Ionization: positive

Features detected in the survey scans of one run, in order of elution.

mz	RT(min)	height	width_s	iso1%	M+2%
165.133	7.58	3.4e1	9	-	-
111.526	7.58	9.1e0	3	-	-
366.152	7.59	4.8e1	5	-	-
100.011	7.59	8.1e0	10	-	-
525.136	7.59	6.1e0	4	-	-
101.509	7.60	6.1e0	6	-	-
110.023	7.61	2.1e1	3	-	-
196.145	7.61	1.5e1	5	-	-
376.307	7.62	2.1e1	4	-	-
389.176	7.62	1.8e1	5	-	-
385.176	7.63	4.5e1	9	-	-
171.106	7.63	6.9e0	4	-	-
715.415	7.64	4.6e1	4	-	-
149.135	7.64	4.4e1	7	-	-
213.157	7.64	2.8e1	4	-	-
111.521	7.64	1.0e1	3	-	-
126.960	7.64	6.1e0	11	-	-
121.103	7.65	2.2e1	4	-	-
114.970	7.65	8.7e0	4	-	-
480.223	7.66	1.0e1	3	-	-
271.091	7.67	4.7e1	4	-	-
485.254	7.67	3.4e1	7	-	-
158.011	7.67	1.1e1	4	-	-
113.017	7.70	1.2e1	4	-	-
111.986	7.70	2.0e1	7	-	-
133.104	7.71	2.6e1	5	-	-
119.086	7.71	1.8e1	9	-	-
201.010	7.71	1.5e1	4	-	-
309.105	7.71	1.4e1	6	-	-
273.089	7.72	2.6e1	5	-	-
110.022	7.72	2.4e1	4	-	-
100.511	7.72	1.8e1	22	-	-
270.091	7.72	1.5e1	5	-	-
123.082	7.72	9.1e0	4	-	-
327.118	7.72	6.1e0	4	-	-
453.276	7.73	2.0e1	6	-	-
467.287	7.73	1.5e1	3	-	-
310.107	7.73	1.5e1	4	-	-
137.136	7.74	2.7e1	4	-	-
110.018	7.74	2.2e1	3	-	-
749.296	7.74	1.7e1	3	-	-
107.081	7.75	8.1e0	5	-	-
109.104	7.75	7.1e0	6	-	-
169.979	7.76	1.2e1	5	-	-
243.893	7.76	6.1e0	3	-	-
160.988	7.78	5.5e0	3	-	-
159.973	7.79	2.0e1	8	-	-
114.973	7.79	9.1e0	3	-	-
102.014	7.79	8.1e0	4	-	-
115.969	7.80	1.6e1	17	-	-
112.957	7.80	1.1e1	5	-	-
241.882	7.81	1.1e1	5	-	-
156.964	7.81	6.1e0	5	-	-
112.963	7.81	1.0e1	5	-	-
184.988	7.82	1.2e1	4	-	-
236.954	7.82	5.2e0	8	-	-
117.964	7.83	8.3e0	13	-	-
111.986	7.84	2.0e1	5	-	-
110.021	7.86	3.0e1	5	-	-
201.011	7.86	2.4e1	7	-	-
169.985	7.87	1.7e1	8	-	-
171.994	7.87	1.4e1	3	-	-
111.975	7.88	1.7e1	4	-	-
241.887	7.88	1.6e1	5	-	-
143.959	7.88	1.3e1	4	-	-
185.996	7.89	1.5e1	4	-	-
112.960	7.89	1.2e1	3	-	-
142.966	7.89	1.1e1	5	-	-
130.010	7.89	8.1e0	5	-	-
155.003	7.91	3.4e1	15	-	-
139.993	7.91	1.6e1	8	-	-
131.972	7.91	8.1e0	3	-	-
100.018	7.92	8.1e0	4	-	-
186.960	7.92	3.8e1	7	-	-
467.274	7.92	1.9e1	5	-	-
258.895	7.92	1.0e1	5	-	-
102.033	7.92	9.8e0	5	-	-
147.975	7.92	7.1e0	5	-	-
112.515	7.92	6.0e0	7	-	-
111.990	7.93	1.5e1	4	-	-
138.978	7.93	7.1e0	3	-	-
113.018	7.95	1.0e1	3	-	-
156.967	7.96	7.1e0	5	-	-
186.964	7.97	4.9e1	15	-	-
100.510	7.97	2.5e1	23	-	-
112.967	7.97	1.7e1	5	-	-
169.976	7.97	1.6e1	3	-	-
114.973	7.97	1.1e1	10	-	-
182.985	7.99	2.3e1	5	-	-
112.519	7.99	8.1e0	3	-	-
145.936	8.00	1.0e1	13	-	-
275.885	8.00	7.1e0	5	-	-
145.959	8.01	7.1e0	3	-	-
140.972	8.01	7.0e0	3	-	-
101.510	8.02	6.1e0	7	-	-
241.891	8.02	1.8e1	11	-	-
111.521	8.02	1.4e1	8	-	-
114.973	8.02	1.1e1	10	-	-
101.072	8.02	7.1e0	4	-	-
100.014	8.02	7.1e0	4	-	-
137.993	8.09	6.1e0	5	-	-
228.193	8.10	6.1e0	5	-	-
137.960	8.10	5.2e0	5	-	-
258.892	8.12	1.0e1	5	-	-
147.973	8.12	5.4e0	4	-	-
111.983	8.13	2.4e1	4	-	-
112.519	8.13	1.1e1	5	-	-
201.014	8.13	2.4e1	17	-	-
182.985	8.13	2.4e1	5	-	-
149.030	8.14	1.1e1	5	-	-
117.937	8.14	5.9e0	3	-	-
154.998	8.15	4.1e1	4	-	-
111.520	8.16	1.6e1	6	-	-
100.011	8.17	8.1e0	6	-	-
128.952	8.18	4.4e1	3	-	-
142.969	8.18	1.3e1	6	-	-
313.275	8.19	8.1e0	6	-	-
139.986	8.20	1.9e1	5	-	-
111.987	8.20	1.6e1	4	-	-
228.200	8.21	3.2e1	4	-	-
242.888	8.21	7.1e0	5	-	-
112.521	8.21	5.7e0	10	-	-
112.517	8.22	6.1e0	6	-	-
112.958	8.24	9.8e0	3	-	-
185.986	8.25	1.4e1	9	-	-
228.203	8.26	4.3e1	6	-	-
100.511	8.26	2.7e1	8	-	-
186.961	8.28	4.2e1	6	-	-
110.019	8.28	2.9e1	26	-	-
201.015	8.28	2.4e1	3	-	-
130.968	8.29	4.7e1	6	-	-
111.984	8.29	2.4e1	5	-	-
143.963	8.29	1.7e1	8	-	-
111.524	8.29	1.4e1	11	-	-
145.928	8.29	9.8e0	5	-	-
258.895	8.30	1.0e1	4	-	-
112.018	8.31	4.1e1	52	-	-
159.975	8.32	1.7e1	6	-	-
130.013	8.32	1.3e1	3	-	-
138.995	8.32	6.1e0	5	-	-
113.013	8.33	9.0e0	4	-	-
182.981	8.35	2.6e1	3	-	-
185.992	8.35	1.8e1	6	-	-
199.995	8.36	7.1e0	4	-	-
112.518	8.37	9.1e0	6	-	-
100.012	8.37	7.1e0	9	-	-
228.204	8.39	2.7e1	4	-	-
169.984	8.41	2.1e1	8	-	-
139.992	8.41	1.7e1	10	-	-
182.985	8.42	2.4e1	5	-	-
114.978	8.42	1.3e1	5	-	-
171.998	8.42	9.1e0	5	-	-
176.972	8.43	8.1e0	5	-	-
111.985	8.44	2.2e1	5	-	-
159.969	8.44	1.7e1	4	-	-
143.049	8.45	6.1e0	5	-	-
139.989	8.46	1.9e1	7	-	-
158.006	8.46	2.0e1	17	-	-
303.880	8.46	1.0e1	5	-	-
113.017	8.46	9.1e0	5	-	-
110.022	8.47	2.2e1	6	-	-
130.010	8.48	1.1e1	11	-	-
142.963	8.51	1.3e1	5	-	-
102.015	8.52	1.0e1	4	-	-
115.968	8.52	2.5e1	13	-	-
143.964	8.52	1.9e1	14	-	-
111.983	8.53	1.7e1	6	-	-
186.965	8.54	4.5e1	13	-	-
182.981	8.55	2.9e1	6	-	-
112.960	8.55	1.6e1	6	-	-
102.093	8.56	2.4e1	20	-	-
449.268	8.56	1.3e1	3	-	-
467.277	8.57	1.4e1	5	-	-
110.521	8.57	8.1e0	5	-	-
155.002	8.58	3.8e1	19	-	-
184.991	8.58	1.5e1	5	-	-
185.986	8.58	1.4e1	3	-	-
147.974	8.58	6.1e0	3	-	-
186.959	8.59	3.4e1	4	-	-
102.031	8.60	1.0e1	3	-	-
303.890	8.60	8.3e0	5	-	-
112.018	8.61	4.8e1	23	-	-
201.006	8.61	2.3e1	4	-	-
159.973	8.61	1.4e1	7	-	-
258.884	8.61	1.1e1	4	-	-
159.968	8.62	1.2e1	3	-	-
100.012	8.62	7.1e0	10	-	-
102.125	8.63	7.5e0	3	-	-
114.977	8.65	1.0e1	4	-	-
236.948	8.66	7.3e0	6	-	-
111.523	8.67	1.5e1	17	-	-
102.013	8.67	6.6e0	9	-	-
144.986	8.68	6.1e0	4	-	-
186.963	8.68	4.3e1	8	-	-
100.509	8.68	2.6e1	20	-	-
158.006	8.68	2.1e1	17	-	-
125.965	8.70	6.1e0	4	-	-
201.013	8.71	2.4e1	7	-	-
111.519	8.71	1.7e1	7	-	-
313.273	8.72	1.0e1	2	-	-
